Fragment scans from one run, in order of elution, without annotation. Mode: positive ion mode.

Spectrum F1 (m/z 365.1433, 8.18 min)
{"mz": [365.144, 243.106],
 "height": [1.000, 0.053]}

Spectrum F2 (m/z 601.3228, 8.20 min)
{"mz": [601.322, 315.103, 545.259, 259.040, 527.248, 179.071, 499.253, 471.185, 316.106, 443.188],
 "height": [1.000, 0.417, 0.173, 0.166, 0.163, 0.138, 0.132, 0.098, 0.064, 0.048]}

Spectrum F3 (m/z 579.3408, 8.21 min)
{"mz": [263.000, 180.993, 235.005, 244.990, 319.063, 264.003, 199.005, 219.010, 237.057, 216.995],
 "height": [1.000, 0.428, 0.361, 0.213, 0.138, 0.119, 0.099, 0.091, 0.084, 0.082]}

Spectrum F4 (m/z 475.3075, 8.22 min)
{"mz": [363.179, 307.115, 251.051, 364.184, 308.119, 252.056, 419.244, 199.030, 472.370, 420.254],
 "height": [1.000, 0.949, 0.926, 0.224, 0.163, 0.137, 0.081, 0.058, 0.053, 0.048]}

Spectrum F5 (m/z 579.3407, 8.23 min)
{"mz": [263.000, 180.993, 235.004, 244.989, 319.063, 237.057, 199.004, 219.008, 264.004, 162.983],
 "height": [1.000, 0.469, 0.353, 0.195, 0.120, 0.100, 0.097, 0.086, 0.086, 0.085]}

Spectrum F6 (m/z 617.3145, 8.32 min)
{"mz": [617.317, 540.016, 558.025, 477.997, 315.102, 476.001, 413.982, 393.975, 269.139, 455.995],
 "height": [1.000, 0.972, 0.429, 0.353, 0.188, 0.180, 0.167, 0.163, 0.156, 0.141]}

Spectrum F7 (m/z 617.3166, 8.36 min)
{"mz": [617.317, 540.015, 477.998, 315.104, 558.024, 269.140, 389.176, 476.002, 393.976, 259.041],
 "height": [1.000, 0.858, 0.320, 0.281, 0.264, 0.222, 0.156, 0.154, 0.141, 0.134]}

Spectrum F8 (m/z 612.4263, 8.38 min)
{"mz": [612.425, 315.104, 259.038, 269.143, 609.422, 610.438, 389.184, 609.345, 337.109, 389.258],
 "height": [1.000, 0.046, 0.034, 0.030, 0.024, 0.023, 0.023, 0.023, 0.019, 0.018]}

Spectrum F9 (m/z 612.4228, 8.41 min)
{"mz": [612.424, 315.102, 609.427, 269.144, 561.255, 117.092, 610.428, 180.997, 609.301, 265.124],
 "height": [1.000, 0.052, 0.035, 0.031, 0.031, 0.021, 0.017, 0.017, 0.017, 0.016]}

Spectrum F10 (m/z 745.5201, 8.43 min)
{"mz": [745.519, 743.502, 365.142, 742.495],
 "height": [1.000, 0.025, 0.022, 0.014]}

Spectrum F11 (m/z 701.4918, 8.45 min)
{"mz": [701.493, 699.508, 699.469, 309.279, 365.143],
 "height": [1.000, 0.027, 0.021, 0.015, 0.014]}

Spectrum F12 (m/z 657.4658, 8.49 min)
{"mz": [657.466, 655.450, 338.116, 339.119],
 "height": [1.000, 0.035, 0.023, 0.021]}

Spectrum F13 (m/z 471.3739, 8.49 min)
{"mz": [471.373, 307.113, 363.179, 251.052, 469.367, 469.338, 123.120, 425.347, 438.352, 145.104],
 "height": [1.000, 0.162, 0.143, 0.088, 0.080, 0.065, 0.045, 0.043, 0.035, 0.035]}

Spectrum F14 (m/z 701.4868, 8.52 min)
{"mz": [701.494, 365.135, 699.485, 337.110, 261.116, 649.331, 699.976],
 "height": [1.000, 0.084, 0.074, 0.039, 0.033, 0.033, 0.029]}

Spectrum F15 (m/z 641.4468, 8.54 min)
{"mz": [641.445, 325.204, 337.110, 639.421, 338.111, 326.211, 621.427],
 "height": [1.000, 0.095, 0.082, 0.025, 0.018, 0.016, 0.016]}

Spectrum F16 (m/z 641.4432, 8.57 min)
{"mz": [641.445, 325.203, 337.110, 638.434, 639.466, 447.296, 338.115, 297.283, 621.436],
 "height": [1.000, 0.053, 0.040, 0.017, 0.017, 0.015, 0.012, 0.011, 0.009]}

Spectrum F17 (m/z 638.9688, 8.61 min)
{"mz": [325.207, 337.114, 637.460, 389.256, 637.350, 635.483, 175.137, 636.509, 338.112, 621.433],
 "height": [1.000, 0.989, 0.332, 0.317, 0.243, 0.217, 0.213, 0.202, 0.174, 0.165]}

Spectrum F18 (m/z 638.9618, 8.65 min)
{"mz": [325.203, 337.107, 338.113, 635.500, 637.423, 115.078, 389.253, 326.210, 636.495, 635.437],
 "height": [1.000, 0.695, 0.194, 0.187, 0.163, 0.162, 0.160, 0.149, 0.149, 0.142]}

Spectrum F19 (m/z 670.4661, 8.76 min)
{"mz": [670.464, 667.519, 667.411, 117.094, 365.139, 668.524, 668.424, 389.261, 447.299, 667.473],
 "height": [1.000, 0.054, 0.036, 0.029, 0.024, 0.021, 0.021, 0.020, 0.020, 0.017]}

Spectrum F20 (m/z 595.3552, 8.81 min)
{"mz": [595.352, 593.337, 539.295, 537.268, 465.215, 540.276],
 "height": [1.000, 0.438, 0.122, 0.101, 0.052, 0.037]}

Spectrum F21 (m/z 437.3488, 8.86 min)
{"mz": [437.348, 419.340, 420.344, 173.136, 287.242, 109.107, 149.101, 401.329, 199.155, 259.204],
 "height": [1.000, 0.022, 0.014, 0.014, 0.011, 0.009, 0.008, 0.008, 0.008, 0.006]}

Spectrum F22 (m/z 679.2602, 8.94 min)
{"mz": [365.141, 337.108, 366.145, 338.113, 677.421, 233.181, 367.147, 117.090, 157.124, 677.471],
 "height": [1.000, 0.462, 0.249, 0.096, 0.028, 0.027, 0.024, 0.024, 0.021, 0.021]}

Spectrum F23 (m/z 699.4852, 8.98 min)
{"mz": [699.485, 459.327, 175.136, 697.470, 337.112, 505.341, 447.300, 563.370, 313.200, 117.092],
 "height": [1.000, 0.024, 0.017, 0.016, 0.015, 0.014, 0.009, 0.009, 0.009, 0.008]}

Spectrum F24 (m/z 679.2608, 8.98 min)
{"mz": [365.140, 337.109, 366.144, 338.112, 117.092, 87.047, 157.123, 175.133, 115.076, 108.087],
 "height": [1.000, 0.463, 0.233, 0.081, 0.076, 0.037, 0.036, 0.033, 0.031, 0.027]}

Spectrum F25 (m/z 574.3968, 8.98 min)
{"mz": [574.395, 571.425, 337.109, 261.114, 365.140, 572.438, 257.031],
 "height": [1.000, 0.197, 0.192, 0.164, 0.101, 0.074, 0.038]}

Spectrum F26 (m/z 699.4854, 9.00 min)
{"mz": [699.484, 117.095, 563.381, 505.332, 337.110, 447.301, 696.478, 679.463, 697.483, 389.254],
 "height": [1.000, 0.016, 0.013, 0.012, 0.011, 0.009, 0.009, 0.008, 0.007, 0.007]}

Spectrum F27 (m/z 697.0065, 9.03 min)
{"mz": [384.331, 401.357, 505.342, 693.451, 695.480, 694.467, 157.106, 389.256, 117.093, 331.218],
 "height": [1.000, 0.534, 0.492, 0.437, 0.403, 0.389, 0.371, 0.363, 0.347, 0.276]}

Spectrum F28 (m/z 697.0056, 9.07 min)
{"mz": [384.331, 401.358, 665.609, 385.335, 355.302, 447.300, 505.341, 402.359, 389.258, 693.488],
 "height": [1.000, 0.483, 0.394, 0.179, 0.103, 0.095, 0.080, 0.077, 0.076, 0.074]}

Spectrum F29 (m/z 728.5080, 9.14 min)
{"mz": [728.506, 725.836, 725.496, 726.170, 724.967, 726.511, 726.843, 725.986, 175.132, 447.305],
 "height": [1.000, 0.273, 0.191, 0.160, 0.069, 0.040, 0.032, 0.022, 0.019, 0.017]}

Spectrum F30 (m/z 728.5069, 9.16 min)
{"mz": [728.506, 725.504, 725.838, 726.171, 726.504, 724.981, 505.341, 389.259, 563.396, 117.091],
 "height": [1.000, 0.103, 0.094, 0.080, 0.039, 0.030, 0.013, 0.012, 0.011, 0.010]}

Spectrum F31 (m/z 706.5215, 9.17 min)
{"mz": [365.139, 117.094, 175.134, 233.177, 366.144, 108.086, 115.078, 702.959, 137.107, 703.544],
 "height": [1.000, 0.239, 0.226, 0.181, 0.173, 0.156, 0.143, 0.107, 0.102, 0.094]}

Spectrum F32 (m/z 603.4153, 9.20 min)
{"mz": [603.416, 365.138, 601.464, 601.426, 601.336],
 "height": [1.000, 0.110, 0.068, 0.037, 0.033]}

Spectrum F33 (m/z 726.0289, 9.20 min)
{"mz": [723.404, 724.474, 505.340, 447.304, 621.427, 724.406, 117.090, 157.105, 723.606, 679.469],
 "height": [1.000, 0.465, 0.441, 0.439, 0.418, 0.364, 0.342, 0.284, 0.278, 0.257]}

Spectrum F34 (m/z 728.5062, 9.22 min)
{"mz": [728.507, 725.839, 726.169, 725.507, 337.109, 726.502, 186.126, 505.342, 726.841, 389.255],
 "height": [1.000, 0.069, 0.046, 0.045, 0.043, 0.022, 0.012, 0.012, 0.012, 0.012]}

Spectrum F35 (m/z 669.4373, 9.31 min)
{"mz": [669.437, 667.407, 646.431, 101.063, 365.142, 366.141, 325.205],
 "height": [1.000, 0.143, 0.088, 0.069, 0.059, 0.056, 0.055]}

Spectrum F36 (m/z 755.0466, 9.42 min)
{"mz": [389.254, 563.386, 186.124, 621.428, 117.094, 445.237, 447.301, 175.134, 679.470, 157.123],
 "height": [1.000, 0.845, 0.792, 0.706, 0.675, 0.604, 0.570, 0.562, 0.502, 0.472]}

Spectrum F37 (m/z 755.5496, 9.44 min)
{"mz": [389.260, 621.423, 505.341, 563.378, 175.132, 679.468, 117.089, 337.111, 186.125, 447.296],
 "height": [1.000, 0.808, 0.615, 0.615, 0.584, 0.584, 0.497, 0.493, 0.451, 0.444]}

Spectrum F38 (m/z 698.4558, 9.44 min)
{"mz": [698.458, 384.327, 675.959, 401.353],
 "height": [1.000, 0.050, 0.041, 0.030]}

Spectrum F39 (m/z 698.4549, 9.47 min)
{"mz": [698.457, 675.451, 675.962, 384.326, 87.047, 227.134],
 "height": [1.000, 0.059, 0.050, 0.033, 0.032, 0.030]}

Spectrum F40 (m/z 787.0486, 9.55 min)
{"mz": [787.049, 785.537, 447.301, 175.135, 505.343, 117.092, 337.107, 389.262, 186.121, 621.435],
 "height": [1.000, 0.040, 0.030, 0.029, 0.018, 0.018, 0.018, 0.016, 0.015, 0.012]}

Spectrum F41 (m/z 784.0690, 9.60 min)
{"mz": [447.299, 389.251, 117.092, 563.381, 175.136, 621.420, 505.334, 737.513, 679.465, 233.175],
 "height": [1.000, 0.851, 0.672, 0.620, 0.611, 0.593, 0.564, 0.515, 0.496, 0.462]}

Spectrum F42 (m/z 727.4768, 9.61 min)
{"mz": [727.476, 725.838, 725.508, 117.092, 108.090, 175.134, 157.122, 87.047, 704.476, 389.250],
 "height": [1.000, 0.309, 0.267, 0.076, 0.066, 0.059, 0.059, 0.055, 0.045, 0.038]}

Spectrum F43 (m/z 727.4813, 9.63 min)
{"mz": [727.479, 725.839, 725.497, 87.047, 175.131, 704.463, 137.110, 117.091, 108.087, 157.124],
 "height": [1.000, 0.263, 0.177, 0.065, 0.059, 0.057, 0.052, 0.051, 0.050, 0.040]}

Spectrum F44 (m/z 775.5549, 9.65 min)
{"mz": [447.297, 117.092, 505.340, 389.255, 563.379, 679.462, 115.077, 621.421, 737.506, 175.135],
 "height": [1.000, 0.973, 0.873, 0.832, 0.703, 0.670, 0.669, 0.536, 0.534, 0.498]}

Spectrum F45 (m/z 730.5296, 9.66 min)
{"mz": [727.479, 727.977, 728.481, 728.988, 117.092, 108.087, 166.129, 447.306, 704.973, 505.330],
 "height": [1.000, 0.792, 0.389, 0.186, 0.143, 0.116, 0.090, 0.065, 0.058, 0.056]}

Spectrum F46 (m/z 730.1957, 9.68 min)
{"mz": [727.480, 727.979, 728.483, 108.087, 137.107, 175.132, 117.092, 704.971, 166.127, 563.352],
 "height": [1.000, 0.861, 0.496, 0.279, 0.146, 0.142, 0.140, 0.096, 0.083, 0.077]}

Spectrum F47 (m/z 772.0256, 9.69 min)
{"mz": [772.023, 447.301, 115.078, 505.340, 563.384, 117.094, 175.135, 389.254, 445.282, 679.465],
 "height": [1.000, 0.358, 0.314, 0.310, 0.291, 0.278, 0.277, 0.239, 0.205, 0.200]}

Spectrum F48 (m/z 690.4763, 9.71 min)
{"mz": [690.476, 669.462, 365.138],
 "height": [1.000, 0.049, 0.045]}

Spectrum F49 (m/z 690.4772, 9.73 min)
{"mz": [690.478, 190.899],
 "height": [1.000, 0.031]}

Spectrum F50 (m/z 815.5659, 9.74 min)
{"mz": [815.567, 505.340, 563.382, 447.297, 117.093, 389.259, 337.107, 175.130, 621.422, 215.170],
 "height": [1.000, 0.029, 0.027, 0.022, 0.020, 0.019, 0.017, 0.012, 0.012, 0.012]}

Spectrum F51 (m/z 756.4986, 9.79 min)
{"mz": [756.497, 733.497, 337.112],
 "height": [1.000, 0.049, 0.048]}

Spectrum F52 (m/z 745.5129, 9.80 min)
{"mz": [745.516, 438.799, 438.283, 233.179, 389.255, 475.292, 495.329, 533.341, 157.100, 175.137],
 "height": [1.000, 0.079, 0.074, 0.074, 0.074, 0.072, 0.058, 0.057, 0.056, 0.053]}

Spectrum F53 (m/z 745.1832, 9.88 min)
{"mz": [745.184, 409.275, 742.507, 175.134, 505.349, 447.299, 496.335, 742.009, 467.307, 741.510],
 "height": [1.000, 0.063, 0.058, 0.047, 0.040, 0.036, 0.035, 0.034, 0.033, 0.032]}

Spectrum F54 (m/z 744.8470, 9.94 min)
{"mz": [744.848, 262.255, 562.529, 544.513, 438.293, 679.471, 409.270, 250.257, 467.308, 263.253],
 "height": [1.000, 0.290, 0.124, 0.093, 0.090, 0.087, 0.083, 0.066, 0.057, 0.054]}

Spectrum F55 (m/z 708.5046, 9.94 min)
{"mz": [365.139, 157.124, 366.136, 367.154, 337.104, 99.081, 117.096],
 "height": [1.000, 0.153, 0.125, 0.061, 0.040, 0.038, 0.035]}

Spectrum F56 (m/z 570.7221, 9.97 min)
{"mz": [570.722, 203.096, 249.061, 568.506, 155.080, 138.091, 174.074, 247.049, 140.073],
 "height": [1.000, 0.073, 0.052, 0.051, 0.047, 0.047, 0.041, 0.039, 0.039]}

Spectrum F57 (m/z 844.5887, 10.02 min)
{"mz": [844.587, 563.380, 447.302, 337.113, 621.414, 505.335, 117.091, 175.136],
 "height": [1.000, 0.025, 0.018, 0.015, 0.015, 0.014, 0.013, 0.010]}

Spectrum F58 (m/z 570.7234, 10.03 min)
{"mz": [570.721, 203.094, 249.063, 423.194, 313.196, 247.049, 389.253, 155.081, 232.116, 251.055],
 "height": [1.000, 0.044, 0.040, 0.039, 0.032, 0.031, 0.029, 0.027, 0.027, 0.026]}

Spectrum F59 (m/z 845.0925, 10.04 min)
{"mz": [845.088, 843.577, 389.255, 505.332, 679.476, 795.543, 621.418, 186.124],
 "height": [1.000, 0.141, 0.016, 0.015, 0.013, 0.013, 0.013, 0.012]}

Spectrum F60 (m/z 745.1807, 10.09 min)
{"mz": [745.183, 737.507, 117.093, 525.353, 496.836, 438.291, 558.018],
 "height": [1.000, 0.065, 0.053, 0.046, 0.046, 0.036, 0.034]}

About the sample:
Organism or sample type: Homo sapiens
MS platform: maXis
Preparation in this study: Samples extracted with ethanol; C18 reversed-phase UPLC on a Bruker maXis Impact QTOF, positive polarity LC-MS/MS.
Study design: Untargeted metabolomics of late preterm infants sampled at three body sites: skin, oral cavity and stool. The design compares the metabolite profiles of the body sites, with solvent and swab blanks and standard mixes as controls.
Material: skin swab
Clinical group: healthy late preterm infant
Method: C18 RP-UPLC maXis Impact positive mode
Keywords: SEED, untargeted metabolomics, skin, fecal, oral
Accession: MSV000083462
